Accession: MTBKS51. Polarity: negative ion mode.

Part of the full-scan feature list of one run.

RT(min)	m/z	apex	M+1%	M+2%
13.04	117.925	3.2e1	-	-
13.04	197.810	3.0e1	-	-
13.04	102.951	1.2e1	-	-
13.05	216.850	1.4e1	-	-
13.05	125.876	1.2e1	-	-
13.06	104.922	7.1e0	-	-
13.07	205.846	5.1e0	-	-
13.07	200.856	1.1e1	-	-
13.07	197.856	7.9e0	-	-
13.07	172.873	6.1e0	-	-
13.08	113.924	7.1e0	-	-
13.08	134.987	5.1e0	-	-
13.09	125.928	1.5e1	-	-
13.09	112.988	1.2e1	-	-
13.09	162.836	1.2e1	-	-
13.10	406.283	6.7e0	-	-
13.10	178.977	5.1e0	-	-
13.10	128.926	5.1e0	-	-
13.11	127.866	9.1e0	-	-
13.12	405.268	2.3e1	-	-
13.12	486.292	2.0e1	-	-
13.12	159.872	7.1e0	-	-
13.12	206.977	7.1e0	-	-
13.13	137.010	2.9e1	-	-
13.13	118.904	6.8e0	-	-
13.13	153.870	6.6e0	-	-
13.15	174.868	1.5e1	-	-
13.15	353.212	8.1e0	-	-
13.16	160.838	1.1e1	-	-
13.17	200.861	1.5e1	-	-
13.17	128.931	7.1e0	-	-
13.17	162.986	6.8e0	-	-
13.18	163.873	4.9e0	-	-
13.19	216.855	1.6e1	-	-
13.20	136.891	2.4e1	-	-
13.20	114.934	1.7e1	-	-
13.20	118.928	1.4e1	-	-
13.20	127.871	1.2e1	-	-
13.20	112.985	1.1e1	-	-
13.20	481.265	7.1e0	-	-
